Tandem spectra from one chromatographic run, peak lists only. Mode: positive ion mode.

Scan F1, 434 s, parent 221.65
Peak,m/z (Th),relative abundance
1,60.05,25
2,65.17,27
3,70.99,29
4,73.59,100
5,83.00,71
6,87.42,68
7,91.90,25
8,103.92,24
9,139.85,28
10,144.76,29
11,183.97,30
12,196.57,35
13,196.65,105
14,196.70,324
15,196.78,103
16,202.11,563
17,202.19,142
18,221.65,999

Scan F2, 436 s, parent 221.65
Peak,m/z (Th),relative abundance
1,73.59,193
2,83.01,48
3,87.41,30
4,87.42,74
5,87.44,46
6,95.74,28
7,184.04,35
8,196.54,32
9,196.61,107
10,196.64,80
11,196.69,327
12,196.74,66
13,196.77,113
14,202.02,157
15,202.11,565
16,202.19,158
17,202.46,29
18,221.65,999

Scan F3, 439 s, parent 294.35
Peak,m/z (Th),relative abundance
1,73.59,130
2,83.00,55
3,87.42,62
4,183.82,32
5,184.04,32
6,196.62,112
7,196.65,92
8,196.70,329
9,196.73,40
10,196.74,76
11,196.78,86
12,202.02,154
13,202.11,570
14,202.19,139
15,221.64,999
16,273.57,27
17,294.35,456
18,294.39,110

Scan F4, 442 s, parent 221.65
Peak,m/z (Th),relative abundance
1,56.84,26
2,60.00,25
3,64.35,24
4,73.59,164
5,76.03,23
6,81.77,26
7,83.00,53
8,87.42,59
9,97.41,25
10,184.03,34
11,196.62,99
12,196.70,328
13,196.78,98
14,202.02,150
15,202.11,554
16,202.19,142
17,221.65,999

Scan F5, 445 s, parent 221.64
Peak,m/z (Th),relative abundance
1,50.75,27
2,70.08,21
3,73.58,152
4,74.51,26
5,83.01,58
6,87.40,38
7,87.42,55
8,108.03,22
9,160.41,26
10,167.13,25
11,183.23,24
12,183.67,27
13,196.61,108
14,196.69,330
15,196.77,107
16,202.11,563
17,202.19,151
18,221.65,999

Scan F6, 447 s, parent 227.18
Peak,m/z (Th),relative abundance
1,73.58,84
2,83.00,33
3,86.10,107
4,87.40,22
5,87.42,32
6,154.16,76
7,171.11,23
8,182.15,999
9,196.61,50
10,196.65,34
11,196.69,155
12,196.74,34
13,196.77,47
14,199.18,423
15,202.02,79
16,202.10,272
17,202.19,78
18,221.66,483

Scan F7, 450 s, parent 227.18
Peak,m/z (Th),relative abundance
1,73.57,57
2,73.58,38
3,83.01,22
4,86.10,140
5,87.42,26
6,154.16,75
7,171.11,24
8,182.15,999
9,196.61,38
10,196.65,39
11,196.69,140
12,196.74,23
13,196.78,45
14,199.18,410
15,202.02,69
16,202.10,238
17,202.19,64
18,221.66,431

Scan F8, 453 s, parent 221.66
Peak,m/z (Th),relative abundance
1,73.57,81
2,73.57,118
3,83.01,57
4,87.42,76
5,87.44,33
6,123.68,33
7,183.96,33
8,196.60,31
9,196.61,114
10,196.65,62
11,196.69,332
12,196.74,50
13,196.77,116
14,202.02,151
15,202.11,563
16,202.14,34
17,202.19,150
18,221.66,999

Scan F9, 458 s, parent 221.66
Peak,m/z (Th),relative abundance
1,73.58,143
2,83.01,60
3,87.39,35
4,87.42,59
5,87.44,37
6,102.31,33
7,196.61,108
8,196.64,63
9,196.66,33
10,196.69,322
11,196.74,53
12,196.77,97
13,202.02,149
14,202.08,65
15,202.10,568
16,202.15,37
17,202.19,130
18,221.67,999

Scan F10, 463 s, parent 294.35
Peak,m/z (Th),relative abundance
1,76.94,21
2,83.01,55
3,87.42,60
4,91.21,25
5,129.27,25
6,142.62,27
7,184.03,44
8,196.61,112
9,196.69,323
10,196.77,111
11,196.82,35
12,202.10,557
13,221.66,999
14,234.14,27
15,294.33,448

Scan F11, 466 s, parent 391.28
Peak,m/z (Th),relative abundance
1,149.02,202
2,184.03,48
3,196.61,111
4,196.64,74
5,196.69,327
6,196.74,58
7,196.77,116
8,202.02,171
9,202.10,556
10,202.19,147
11,221.66,999
12,279.16,40
13,294.30,474
14,294.33,80
15,294.37,45
16,332.04,165
17,360.73,45
18,363.92,41

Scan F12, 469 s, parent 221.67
Peak,m/z (Th),relative abundance
1,73.58,43
2,73.58,154
3,83.01,55
4,87.40,35
5,87.42,68
6,128.07,42
7,196.52,33
8,196.57,34
9,196.61,95
10,196.64,96
11,196.66,33
12,196.69,333
13,196.74,58
14,196.77,116
15,202.02,155
16,202.10,579
17,202.19,160
18,221.66,999

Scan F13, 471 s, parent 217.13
Peak,m/z (Th),relative abundance
1,73.58,51
2,73.58,110
3,83.01,51
4,87.42,45
5,144.08,999
6,161.11,44
7,183.96,30
8,196.59,35
9,196.61,95
10,196.64,74
11,196.69,262
12,196.72,31
13,196.74,53
14,196.77,88
15,202.02,132
16,202.08,43
17,202.10,470
18,202.19,142

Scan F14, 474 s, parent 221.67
Peak,m/z (Th),relative abundance
1,65.01,25
2,73.58,140
3,77.97,23
4,83.01,53
5,87.42,62
6,89.21,32
7,124.88,24
8,133.24,27
9,159.83,24
10,161.88,25
11,162.91,22
12,196.61,117
13,196.69,307
14,196.77,93
15,201.75,30
16,202.10,558
17,202.18,158
18,221.67,999

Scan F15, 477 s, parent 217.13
Peak,m/z (Th),relative abundance
1,73.57,71
2,73.57,239
3,73.58,75
4,83.01,91
5,87.42,120
6,144.08,999
7,183.38,51
8,183.96,83
9,184.03,67
10,196.61,181
11,196.64,116
12,196.66,66
13,196.69,543
14,196.74,116
15,196.77,168
16,202.02,260
17,202.10,942
18,202.18,261

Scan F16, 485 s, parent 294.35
Peak,m/z (Th),relative abundance
1,73.59,143
2,83.01,70
3,87.42,68
4,111.55,26
5,150.53,24
6,157.08,24
7,158.47,25
8,185.98,26
9,196.61,102
10,196.69,330
11,196.77,97
12,202.02,120
13,202.11,571
14,202.15,52
15,202.19,136
16,221.66,999
17,249.63,28
18,294.35,458

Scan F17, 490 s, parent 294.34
Peak,m/z (Th),relative abundance
1,73.58,181
2,77.10,26
3,78.01,24
4,83.01,44
5,87.39,37
6,87.42,62
7,90.15,26
8,104.60,26
9,106.86,24
10,125.82,26
11,183.81,29
12,196.61,116
13,196.69,311
14,196.77,108
15,202.11,555
16,202.19,145
17,221.66,999
18,294.33,485

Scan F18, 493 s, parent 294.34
Peak,m/z (Th),relative abundance
1,73.58,144
2,83.00,52
3,87.42,65
4,87.44,39
5,184.02,34
6,196.61,90
7,196.64,83
8,196.69,341
9,196.74,61
10,196.77,108
11,202.01,151
12,202.10,561
13,202.13,45
14,202.18,156
15,221.64,36
16,221.66,999
17,221.68,36
18,294.33,475

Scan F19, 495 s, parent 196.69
Peak,m/z (Th),relative abundance
1,52.08,92
2,55.42,517
3,73.58,83
4,73.58,376
5,83.01,176
6,87.39,98
7,87.42,192
8,87.44,116
9,145.37,82
10,170.95,91
11,184.03,97
12,196.40,82
13,196.61,332
14,196.64,194
15,196.66,116
16,196.69,999
17,196.74,191
18,196.77,330

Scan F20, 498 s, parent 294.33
Peak,m/z (Th),relative abundance
1,73.58,140
2,83.01,55
3,87.42,69
4,120.08,75
5,123.06,25
6,177.14,25
7,183.80,26
8,184.09,33
9,196.61,119
10,196.69,322
11,196.77,106
12,202.10,562
13,202.18,144
14,221.66,999
15,238.61,28
16,250.74,25
17,267.15,123
18,294.30,475

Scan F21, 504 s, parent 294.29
Peak,m/z (Th),relative abundance
1,73.58,55
2,73.59,173
3,83.00,64
4,87.42,60
5,196.59,36
6,196.61,99
7,196.64,63
8,196.69,321
9,196.74,68
10,196.77,103
11,202.02,151
12,202.10,558
13,202.12,75
14,202.18,166
15,221.66,999
16,267.15,48
17,294.31,54
18,294.34,481

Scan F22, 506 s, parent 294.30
Peak,m/z (Th),relative abundance
1,73.58,154
2,83.00,53
3,87.42,64
4,122.93,21
5,143.38,26
6,149.68,26
7,183.95,30
8,196.61,105
9,196.69,320
10,196.77,102
11,202.02,140
12,202.10,585
13,221.65,999
14,244.97,22
15,250.43,33
16,272.58,25
17,294.30,474

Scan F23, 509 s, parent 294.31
Peak,m/z (Th),relative abundance
1,73.56,37
2,83.01,51
3,87.42,63
4,87.44,40
5,196.60,106
6,196.63,59
7,196.68,325
8,196.70,54
9,196.73,53
10,196.76,120
11,202.02,151
12,202.10,540
13,202.18,146
14,221.66,999
15,294.19,68
16,294.27,445
17,294.30,128
18,294.36,64

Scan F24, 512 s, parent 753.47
Peak,m/z (Th),relative abundance
1,196.61,96
2,196.64,72
3,196.69,319
4,196.72,35
5,196.74,61
6,196.77,103
7,196.79,33
8,202.02,142
9,202.10,551
10,202.18,141
11,221.65,999
12,294.33,383
13,332.03,182
14,360.51,37
15,360.71,36
16,363.92,30
17,562.67,30
18,563.45,58

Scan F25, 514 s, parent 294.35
Peak,m/z (Th),relative abundance
1,73.58,151
2,74.06,25
3,83.01,53
4,87.42,57
5,183.59,31
6,183.95,32
7,196.61,105
8,196.69,315
9,196.77,117
10,196.85,31
11,202.02,130
12,202.10,566
13,202.19,140
14,202.46,26
15,212.40,26
16,221.65,999
17,272.95,23
18,294.32,471

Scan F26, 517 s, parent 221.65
Peak,m/z (Th),relative abundance
1,71.92,24
2,73.59,123
3,75.43,27
4,83.00,59
5,87.42,65
6,131.00,23
7,146.00,24
8,148.14,24
9,157.16,23
10,184.02,38
11,186.37,29
12,196.55,30
13,196.61,97
14,196.69,338
15,200.61,28
16,202.10,563
17,202.19,152
18,221.66,999

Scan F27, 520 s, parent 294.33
Peak,m/z (Th),relative abundance
1,83.01,58
2,87.42,74
3,89.32,29
4,101.06,26
5,102.12,29
6,123.53,25
7,134.98,24
8,153.81,23
9,170.41,23
10,184.09,27
11,196.61,117
12,196.69,329
13,196.77,100
14,202.10,553
15,202.46,31
16,221.66,999
17,266.33,24
18,294.33,462

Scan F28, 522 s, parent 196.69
Peak,m/z (Th),relative abundance
1,55.42,516
2,73.58,160
3,73.58,378
4,82.74,84
5,83.01,167
6,87.39,94
7,87.42,210
8,156.93,86
9,183.95,82
10,184.02,88
11,196.56,86
12,196.61,314
13,196.64,225
14,196.67,125
15,196.69,999
16,196.74,210
17,196.77,290
18,196.79,102

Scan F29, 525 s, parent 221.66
Peak,m/z (Th),relative abundance
1,51.96,21
2,73.58,132
3,82.75,30
4,83.01,55
5,87.42,83
6,87.44,38
7,96.12,24
8,100.09,21
9,118.03,25
10,140.86,26
11,183.95,30
12,196.61,99
13,196.69,325
14,196.77,113
15,202.02,150
16,202.10,572
17,202.18,136
18,221.66,999

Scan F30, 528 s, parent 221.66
Peak,m/z (Th),relative abundance
1,73.58,146
2,83.01,74
3,87.42,54
4,87.44,35
5,127.53,29
6,137.51,27
7,138.04,29
8,178.15,32
9,179.90,25
10,183.95,39
11,196.56,43
12,196.61,97
13,196.69,330
14,196.77,110
15,202.10,563
16,202.18,128
17,221.66,999

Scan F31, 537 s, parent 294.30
Peak,m/z (Th),relative abundance
1,73.58,113
2,83.01,55
3,87.42,61
4,184.02,42
5,196.61,99
6,196.64,87
7,196.68,330
8,196.73,50
9,196.77,109
10,201.75,35
11,202.01,151
12,202.10,571
13,202.18,157
14,221.66,999
15,221.70,37
16,283.92,33
17,294.30,202
18,294.33,385

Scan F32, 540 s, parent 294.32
Peak,m/z (Th),relative abundance
1,73.58,130
2,83.01,53
3,87.42,64
4,114.29,26
5,118.10,23
6,130.05,35
7,139.04,22
8,140.66,22
9,164.87,24
10,183.94,30
11,196.61,121
12,196.69,317
13,196.77,109
14,202.10,577
15,202.18,136
16,221.66,999
17,294.34,474

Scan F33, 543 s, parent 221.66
Peak,m/z (Th),relative abundance
1,73.58,131
2,83.00,59
3,87.39,35
4,87.42,72
5,87.44,39
6,196.61,94
7,196.64,75
8,196.69,342
9,196.74,71
10,196.77,103
11,196.82,43
12,202.02,169
13,202.10,574
14,202.12,46
15,202.18,162
16,221.63,59
17,221.66,999
18,221.70,45

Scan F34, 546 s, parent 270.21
Peak,m/z (Th),relative abundance
1,73.57,109
2,83.01,60
3,87.42,77
4,90.18,27
5,113.84,22
6,138.13,37
7,156.14,282
8,185.80,24
9,196.56,33
10,196.61,111
11,196.69,320
12,196.77,104
13,201.93,50
14,202.10,581
15,221.67,999

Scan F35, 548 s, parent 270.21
Peak,m/z (Th),relative abundance
1,73.58,145
2,83.01,74
3,87.42,84
4,90.15,31
5,135.78,29
6,138.13,31
7,156.14,256
8,178.02,27
9,184.02,40
10,188.24,26
11,196.61,92
12,196.69,326
13,196.77,91
14,202.02,134
15,202.10,569
16,202.19,137
17,221.66,999
18,222.23,32

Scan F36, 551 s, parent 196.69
Peak,m/z (Th),relative abundance
1,55.42,567
2,73.57,237
3,73.58,329
4,73.58,220
5,83.01,188
6,87.39,99
7,87.42,221
8,87.44,120
9,140.77,86
10,184.02,113
11,191.79,92
12,196.59,125
13,196.61,341
14,196.64,240
15,196.69,999
16,196.71,156
17,196.73,189
18,196.77,304

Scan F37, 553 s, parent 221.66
Peak,m/z (Th),relative abundance
1,73.58,157
2,83.01,61
3,87.42,73
4,87.44,42
5,89.90,30
6,90.15,30
7,196.56,29
8,196.61,84
9,196.64,76
10,196.69,321
11,196.74,65
12,196.77,94
13,202.02,156
14,202.07,31
15,202.10,563
16,202.13,57
17,202.18,158
18,221.66,999

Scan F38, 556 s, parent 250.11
Peak,m/z (Th),relative abundance
1,68.13,25
2,73.59,123
3,83.01,55
4,87.42,70
5,93.03,28
6,110.02,23
7,121.45,26
8,123.14,23
9,182.05,881
10,183.95,27
11,194.05,278
12,196.64,103
13,196.69,298
14,196.77,87
15,202.02,143
16,202.10,558
17,202.18,128
18,221.66,999

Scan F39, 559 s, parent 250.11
Peak,m/z (Th),relative abundance
1,73.58,42
2,73.59,148
3,83.01,62
4,87.42,66
5,113.05,30
6,135.82,23
7,182.05,999
8,183.95,34
9,194.05,352
10,196.61,106
11,196.68,321
12,196.77,95
13,202.10,543
14,202.19,143
15,221.66,998

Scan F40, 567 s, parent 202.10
Peak,m/z (Th),relative abundance
1,55.42,288
2,73.57,65
3,73.57,75
4,73.58,247
5,83.01,100
6,87.41,114
7,184.02,60
8,196.58,64
9,196.60,207
10,196.63,128
11,196.68,587
12,196.71,56
13,196.73,80
14,196.76,178
15,202.02,268
16,202.08,143
17,202.10,999
18,202.18,214

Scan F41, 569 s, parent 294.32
Peak,m/z (Th),relative abundance
1,73.58,142
2,77.95,21
3,83.01,60
4,87.42,53
5,89.82,24
6,100.95,25
7,183.95,33
8,196.61,99
9,196.69,328
10,196.77,110
11,202.01,153
12,202.10,576
13,202.18,156
14,221.66,999
15,232.06,23
16,239.75,24
17,294.22,40
18,294.34,462

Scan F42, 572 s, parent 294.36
Peak,m/z (Th),relative abundance
1,73.59,83
2,73.59,131
3,83.01,67
4,87.39,36
5,87.42,73
6,183.66,30
7,183.95,33
8,196.59,40
9,196.60,96
10,196.64,77
11,196.69,346
12,196.73,46
13,196.76,107
14,202.02,138
15,202.10,584
16,202.18,136
17,221.66,999
18,294.36,441

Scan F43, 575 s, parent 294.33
Peak,m/z (Th),relative abundance
1,73.57,55
2,73.58,143
3,83.01,58
4,87.39,37
5,87.42,77
6,87.44,36
7,196.60,111
8,196.63,82
9,196.68,319
10,196.73,78
11,196.76,109
12,202.02,137
13,202.10,569
14,202.18,148
15,221.66,999
16,294.26,72
17,294.31,457
18,294.37,40

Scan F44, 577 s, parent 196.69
Peak,m/z (Th),relative abundance
1,55.42,516
2,60.23,76
3,73.59,442
4,75.58,80
5,83.01,222
6,87.39,89
7,87.42,167
8,87.44,93
9,93.93,86
10,133.96,80
11,165.05,82
12,189.85,78
13,196.61,316
14,196.64,288
15,196.69,999
16,196.70,248
17,196.74,172
18,196.77,359

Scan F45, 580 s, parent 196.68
Peak,m/z (Th),relative abundance
1,51.99,113
2,55.41,524
3,66.10,81
4,73.58,525
5,83.01,150
6,84.67,81
7,87.41,170
8,88.09,81
9,90.15,83
10,111.46,79
11,138.85,73
12,196.58,136
13,196.60,327
14,196.63,310
15,196.65,92
16,196.68,999
17,196.73,213
18,196.76,381

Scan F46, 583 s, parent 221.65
Peak,m/z (Th),relative abundance
1,62.94,28
2,73.58,147
3,83.01,58
4,87.38,30
5,87.42,61
6,87.44,32
7,196.60,91
8,196.63,83
9,196.66,41
10,196.68,324
11,196.70,41
12,196.73,47
13,196.76,91
14,202.02,105
15,202.10,564
16,202.19,105
17,221.63,33
18,221.65,999

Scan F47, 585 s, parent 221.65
Peak,m/z (Th),relative abundance
1,73.58,122
2,73.59,71
3,83.00,65
4,87.39,41
5,87.41,65
6,184.01,36
7,196.59,38
8,196.60,94
9,196.63,94
10,196.68,323
11,196.71,34
12,196.73,81
13,196.76,102
14,202.02,153
15,202.08,77
16,202.10,576
17,202.19,133
18,221.66,999

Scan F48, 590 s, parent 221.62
Peak,m/z (Th),relative abundance
1,61.03,23
2,66.92,21
3,73.58,108
4,76.37,26
5,83.00,59
6,87.42,62
7,91.88,21
8,93.61,25
9,94.89,21
10,153.36,25
11,174.12,22
12,184.00,25
13,196.60,93
14,196.69,330
15,196.77,87
16,202.10,555
17,202.18,175
18,221.62,999

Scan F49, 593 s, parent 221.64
Peak,m/z (Th),relative abundance
1,73.57,69
2,73.58,140
3,83.00,56
4,87.39,40
5,87.41,60
6,87.44,30
7,196.60,102
8,196.63,73
9,196.68,328
10,196.73,58
11,196.76,96
12,202.02,140
13,202.10,569
14,202.13,32
15,202.15,34
16,202.18,113
17,221.59,31
18,221.64,999

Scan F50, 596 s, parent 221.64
Peak,m/z (Th),relative abundance
1,73.58,124
2,83.01,57
3,87.42,42
4,98.85,25
5,114.11,27
6,127.23,25
7,143.09,26
8,174.37,34
9,180.47,26
10,183.35,26
11,184.00,31
12,196.61,93
13,196.69,331
14,196.77,86
15,202.01,145
16,202.10,563
17,202.18,154
18,221.64,999

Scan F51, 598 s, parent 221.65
Peak,m/z (Th),relative abundance
1,73.58,150
2,83.00,60
3,87.42,43
4,117.70,30
5,137.16,22
6,139.42,28
7,155.97,26
8,183.92,30
9,192.83,25
10,196.61,80
11,196.68,324
12,196.76,94
13,202.02,153
14,202.10,553
15,207.21,24
16,221.65,999

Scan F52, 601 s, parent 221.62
Peak,m/z (Th),relative abundance
1,73.57,149
2,77.01,21
3,83.00,46
4,87.42,68
5,98.78,25
6,128.51,24
7,137.99,22
8,141.70,29
9,157.15,22
10,160.02,22
11,183.99,31
12,196.64,94
13,196.69,324
14,196.77,96
15,196.85,27
16,202.11,575
17,202.19,130
18,221.62,999

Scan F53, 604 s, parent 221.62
Peak,m/z (Th),relative abundance
1,73.57,113
2,83.00,56
3,87.42,48
4,196.59,33
5,196.60,88
6,196.63,83
7,196.68,324
8,196.73,62
9,196.76,99
10,201.76,32
11,202.02,124
12,202.08,54
13,202.11,555
14,202.13,72
15,202.16,38
16,202.19,109
17,221.59,31
18,221.62,999

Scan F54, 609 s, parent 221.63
Peak,m/z (Th),relative abundance
1,68.00,25
2,73.57,71
3,73.58,140
4,83.00,71
5,85.00,21
6,87.42,44
7,89.79,27
8,170.13,26
9,170.97,32
10,179.06,25
11,196.60,101
12,196.69,329
13,196.77,107
14,202.10,571
15,202.19,142
16,221.63,999

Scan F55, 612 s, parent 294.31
Peak,m/z (Th),relative abundance
1,70.01,24
2,73.58,146
3,77.07,23
4,83.00,59
5,87.42,70
6,90.33,29
7,94.92,27
8,167.23,29
9,183.92,34
10,196.61,94
11,196.69,330
12,196.77,85
13,202.10,551
14,212.86,26
15,219.87,25
16,221.63,999
17,294.31,466

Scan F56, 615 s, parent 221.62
Peak,m/z (Th),relative abundance
1,73.58,126
2,83.00,56
3,87.42,54
4,102.03,21
5,112.09,22
6,121.33,29
7,127.12,23
8,140.14,23
9,146.94,27
10,184.00,31
11,196.61,101
12,196.69,321
13,196.77,102
14,202.02,134
15,202.11,557
16,202.19,161
17,205.98,20
18,221.62,999

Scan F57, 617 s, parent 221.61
Peak,m/z (Th),relative abundance
1,73.57,116
2,73.58,93
3,81.51,32
4,83.00,65
5,87.39,37
6,87.40,30
7,87.42,60
8,87.44,38
9,196.61,118
10,196.64,75
11,196.67,41
12,196.69,315
13,196.74,55
14,196.77,101
15,202.02,139
16,202.11,570
17,202.19,134
18,221.62,999

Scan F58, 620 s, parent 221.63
Peak,m/z (Th),relative abundance
1,54.03,29
2,73.57,43
3,73.58,150
4,83.00,70
5,87.39,37
6,87.42,68
7,87.44,46
8,184.00,36
9,196.61,120
10,196.64,83
11,196.69,330
12,196.74,80
13,196.77,92
14,202.02,140
15,202.11,568
16,202.19,156
17,221.62,999
18,221.65,33

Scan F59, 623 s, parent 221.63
Peak,m/z (Th),relative abundance
1,54.03,26
2,73.59,141
3,83.00,67
4,87.42,71
5,87.44,46
6,101.88,22
7,132.96,23
8,140.85,29
9,156.43,28
10,183.36,29
11,183.79,32
12,189.24,24
13,196.61,89
14,196.69,339
15,196.77,113
16,202.11,567
17,203.19,26
18,221.63,999

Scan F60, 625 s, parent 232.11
Peak,m/z (Th),relative abundance
1,73.58,51
2,73.58,167
3,83.00,63
4,87.42,63
5,87.44,36
6,120.45,31
7,134.70,31
8,196.61,101
9,196.64,73
10,196.69,314
11,196.74,71
12,196.77,117
13,202.03,135
14,202.11,578
15,202.17,53
16,202.19,109
17,221.61,999
18,232.11,102

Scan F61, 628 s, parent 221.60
Peak,m/z (Th),relative abundance
1,73.58,124
2,80.84,30
3,83.00,65
4,87.42,54
5,110.12,22
6,133.08,24
7,136.76,29
8,183.94,33
9,196.61,89
10,196.69,322
11,196.77,106
12,202.11,571
13,213.07,21
14,221.61,999

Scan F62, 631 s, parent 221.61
Peak,m/z (Th),relative abundance
1,56.89,21
2,62.50,29
3,73.58,166
4,83.00,66
5,87.40,37
6,87.42,65
7,92.97,26
8,101.26,28
9,129.14,23
10,156.35,28
11,184.92,26
12,196.61,107
13,196.69,319
14,196.77,98
15,202.02,143
16,202.11,570
17,202.19,157
18,221.61,999

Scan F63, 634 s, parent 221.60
Peak,m/z (Th),relative abundance
1,73.57,36
2,73.58,42
3,73.58,134
4,73.59,56
5,83.00,49
6,87.42,64
7,133.01,33
8,196.62,103
9,196.65,84
10,196.70,331
11,196.75,62
12,196.78,106
13,202.03,136
14,202.11,555
15,202.19,144
16,221.57,43
17,221.61,999
18,221.65,33

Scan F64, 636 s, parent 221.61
Peak,m/z (Th),relative abundance
1,50.08,25
2,73.58,162
3,79.80,28
4,83.00,55
5,87.40,37
6,87.42,62
7,90.05,26
8,90.96,25
9,101.18,26
10,172.40,26
11,184.02,33
12,196.62,116
13,196.70,331
14,196.78,111
15,202.03,133
16,202.11,574
17,202.20,147
18,221.62,999

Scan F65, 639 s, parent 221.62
Peak,m/z (Th),relative abundance
1,62.86,27
2,73.58,36
3,73.59,147
4,83.00,50
5,87.42,64
6,132.65,27
7,138.04,28
8,196.60,29
9,196.61,106
10,196.65,69
11,196.69,338
12,196.72,29
13,196.75,58
14,196.78,107
15,202.02,166
16,202.10,563
17,202.19,163
18,221.62,999

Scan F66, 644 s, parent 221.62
Peak,m/z (Th),relative abundance
1,69.92,27
2,73.59,156
3,77.90,24
4,83.01,65
5,87.42,88
6,102.42,25
7,103.52,26
8,121.00,24
9,137.40,24
10,155.97,25
11,183.09,23
12,183.79,39
13,196.61,107
14,196.69,340
15,196.77,122
16,202.11,575
17,202.19,165
18,221.62,999

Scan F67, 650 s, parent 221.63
Peak,m/z (Th),relative abundance
1,73.59,121
2,83.00,63
3,87.40,41
4,87.42,66
5,87.45,51
6,90.04,32
7,196.62,104
8,196.65,76
9,196.70,339
10,196.75,39
11,196.78,111
12,202.03,144
13,202.09,59
14,202.11,558
15,202.20,132
16,221.28,32
17,221.63,999
18,221.66,52

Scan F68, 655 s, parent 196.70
Peak,m/z (Th),relative abundance
1,55.41,521
2,73.58,90
3,73.59,448
4,75.11,85
5,83.01,201
6,87.40,101
7,87.42,204
8,87.45,111
9,101.32,81
10,116.98,77
11,152.95,84
12,183.78,110
13,196.62,287
14,196.70,999
15,196.78,306

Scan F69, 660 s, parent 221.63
Peak,m/z (Th),relative abundance
1,73.58,169
2,76.00,28
3,76.45,32
4,83.00,58
5,87.42,68
6,94.97,26
7,98.64,27
8,175.36,29
9,183.26,30
10,183.99,43
11,196.61,112
12,196.69,322
13,196.77,107
14,202.02,136
15,202.10,562
16,202.19,124
17,215.99,24
18,221.63,999

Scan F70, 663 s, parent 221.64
Peak,m/z (Th),relative abundance
1,68.92,22
2,73.59,115
3,76.00,30
4,77.74,24
5,79.11,21
6,83.00,57
7,86.16,24
8,87.42,63
9,92.49,25
10,132.14,21
11,196.61,113
12,196.69,330
13,196.77,117
14,202.11,560
15,202.19,162
16,217.88,23
17,221.64,999

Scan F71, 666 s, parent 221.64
Peak,m/z (Th),relative abundance
1,53.14,27
2,54.04,26
3,56.96,22
4,62.90,23
5,73.58,128
6,83.01,61
7,87.42,84
8,89.09,23
9,153.22,34
10,176.13,29
11,183.98,36
12,196.62,104
13,196.70,336
14,196.78,112
15,202.10,567
16,202.19,160
17,221.63,999

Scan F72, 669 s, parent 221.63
Peak,m/z (Th),relative abundance
1,73.57,147
2,83.01,66
3,87.40,29
4,87.42,69
5,90.13,28
6,90.21,26
7,183.76,32
8,196.61,93
9,196.65,92
10,196.69,335
11,196.72,37
12,196.74,62
13,196.78,91
14,201.75,33
15,202.02,123
16,202.11,584
17,202.19,121
18,221.63,999

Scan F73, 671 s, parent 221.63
Peak,m/z (Th),relative abundance
1,73.58,55
2,73.58,157
3,83.01,56
4,87.42,77
5,87.44,37
6,183.91,30
7,183.98,37
8,196.62,106
9,196.65,74
10,196.70,337
11,196.74,58
12,196.78,100
13,196.85,32
14,202.02,145
15,202.11,540
16,202.19,130
17,221.63,999
18,221.65,46

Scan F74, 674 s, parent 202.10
Peak,m/z (Th),relative abundance
1,55.41,308
2,73.58,71
3,73.59,307
4,76.69,55
5,83.01,89
6,87.42,113
7,94.36,47
8,183.90,52
9,196.62,165
10,196.65,131
11,196.70,566
12,196.75,148
13,196.78,185
14,201.94,64
15,202.02,263
16,202.06,61
17,202.11,999
18,202.19,242

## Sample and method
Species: Actinomycetes
Data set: T ISH SEVEN STRAIN MODELLING
